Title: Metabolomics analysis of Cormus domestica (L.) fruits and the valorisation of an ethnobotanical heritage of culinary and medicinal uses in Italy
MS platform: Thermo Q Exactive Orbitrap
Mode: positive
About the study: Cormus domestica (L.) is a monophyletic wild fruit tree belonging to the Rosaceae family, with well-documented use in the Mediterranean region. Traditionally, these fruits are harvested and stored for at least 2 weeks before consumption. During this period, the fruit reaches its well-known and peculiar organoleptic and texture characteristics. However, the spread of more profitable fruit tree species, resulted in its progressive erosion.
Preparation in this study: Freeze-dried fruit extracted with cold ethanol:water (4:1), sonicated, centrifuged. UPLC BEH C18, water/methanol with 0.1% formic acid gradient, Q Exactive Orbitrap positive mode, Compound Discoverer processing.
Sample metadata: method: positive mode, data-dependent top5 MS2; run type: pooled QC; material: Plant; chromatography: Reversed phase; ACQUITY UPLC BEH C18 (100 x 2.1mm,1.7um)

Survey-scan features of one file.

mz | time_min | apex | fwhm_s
347.2190 | 9.73 | 6.1e5 | 16
320.2558 | 9.74 | 5.4e6 | 4
280.2634 | 9.74 | 2.1e6 | 4
467.3494 | 9.74 | 1.6e6 | 3
411.0934 | 9.75 | 5.5e6 | 4
310.2375 | 9.75 | 3.1e6 | 3
255.2317 | 9.75 | 2.0e6 | 5
345.2034 | 9.75 | 1.3e6 | 5
107.0490 | 9.75 | 1.2e6 | 2
311.1617 | 9.75 | 1.1e6 | 2
419.3131 | 9.75 | 6.5e5 | 4
290.2325 | 9.77 | 4.3e6 | 3
361.2710 | 9.77 | 4.2e6 | 4
291.1930 | 9.77 | 3.1e6 | 4
305.1309 | 9.77 | 3.0e6 | 4
342.3000 | 9.77 | 2.5e6 | 3
349.2346 | 9.77 | 2.4e6 | 5
231.1589 | 9.77 | 2.3e6 | 3
389.1116 | 9.77 | 1.7e6 | 4
104.1069 | 9.77 | 1.2e6 | 3
139.1116 | 9.77 | 1.1e6 | 4
297.0824 | 9.77 | 9.8e5 | 6
318.2638 | 9.77 | 9.6e5 | 3
223.0633 | 9.77 | 8.7e5 | 4
228.2320 | 9.77 | 8.4e5 | 6
255.1929 | 9.77 | 6.9e5 | 4
371.1010 | 9.77 | 6.8e5 | 6
149.0231 | 9.78 | 4.7e6 | 9
283.1490 | 9.78 | 4.2e6 | 4
339.2892 | 9.78 | 2.6e6 | 4
339.1906 | 9.78 | 2.2e6 | 3
309.2422 | 9.78 | 1.6e6 | 3
412.2429 | 9.78 | 1.2e6 | 3
107.0702 | 9.78 | 1.2e6 | 3
435.2718 | 9.78 | 8.4e5 | 4
365.1999 | 9.78 | 7.7e5 | 5
500.2953 | 9.79 | 3.8e6 | 3
478.2823 | 9.79 | 3.2e6 | 3
456.2690 | 9.79 | 2.8e6 | 3
497.8176 | 9.79 | 2.6e6 | 3
544.3215 | 9.79 | 2.5e6 | 2
475.8045 | 9.79 | 2.2e6 | 3
453.7915 | 9.79 | 1.8e6 | 3
520.3325 | 9.79 | 1.4e6 | 2
111.1167 | 9.81 | 5.6e6 | 4
304.2481 | 9.81 | 5.4e6 | 3
287.2216 | 9.81 | 3.0e6 | 2
141.9584 | 9.81 | 2.1e6 | 11
566.3347 | 9.81 | 1.8e6 | 3
563.8570 | 9.81 | 1.4e6 | 3
439.3391 | 9.81 | 1.0e6 | 3
371.2401 | 9.81 | 9.3e5 | 3
300.2897 | 9.82 | 1.1e6 | 5
307.2608 | 9.82 | 7.7e5 | 7
209.1898 | 9.82 | 7.0e5 | 4
493.3286 | 9.83 | 5.9e6 | 3
330.3365 | 9.83 | 3.5e6 | 3
313.2348 | 9.83 | 3.2e6 | 6
471.3467 | 9.83 | 1.9e6 | 3
393.2609 | 9.83 | 1.6e6 | 8
143.0702 | 9.83 | 9.0e5 | 4
323.2557 | 9.83 | 5.7e5 | 7
161.0806 | 9.83 | 5.7e5 | 3
453.3359 | 9.83 | 5.7e5 | 13
341.2062 | 9.85 | 4.1e6 | 3
357.2610 | 9.85 | 3.4e6 | 3
315.1565 | 9.85 | 2.1e6 | 4
335.2190 | 9.85 | 1.9e6 | 4
171.0987 | 9.85 | 1.0e6 | 51
263.1980 | 9.85 | 9.7e5 | 6
463.3392 | 9.85 | 6.7e5 | 6
320.2557 | 9.86 | 2.5e6 | 3
525.3548 | 9.86 | 2.3e6 | 3
401.2871 | 9.86 | 2.1e6 | 4
331.1878 | 9.86 | 9.8e5 | 3
311.1261 | 9.87 | 2.9e6 | 5
269.2086 | 9.87 | 2.2e6 | 3
395.2765 | 9.87 | 2.1e6 | 5
183.1016 | 9.87 | 2.1e6 | 3
375.2140 | 9.87 | 1.5e6 | 2
481.3650 | 9.87 | 1.0e6 | 3
113.0959 | 9.87 | 1.0e6 | 37
283.2249 | 9.87 | 7.6e5 | 13
465.3335 | 9.87 | 6.0e5 | 4
414.2849 | 9.87 | 5.8e5 | 5
551.3187 | 9.89 | 5.0e6 | 5
419.2403 | 9.89 | 4.0e6 | 5
329.1593 | 9.89 | 2.6e6 | 2
226.1587 | 9.89 | 1.2e6 | 3
458.3109 | 9.89 | 1.1e6 | 4
445.3131 | 9.89 | 9.7e5 | 5
192.0864 | 9.89 | 6.2e5 | 10
639.3709 | 9.90 | 6.2e6 | 4
463.2663 | 9.90 | 6.1e6 | 5
595.3446 | 9.90 | 5.8e6 | 5
507.2926 | 9.90 | 5.1e6 | 5
590.3895 | 9.90 | 2.2e6 | 5
634.4158 | 9.90 | 2.0e6 | 5
502.3371 | 9.90 | 1.6e6 | 5
301.2155 | 9.90 | 7.2e5 | 3
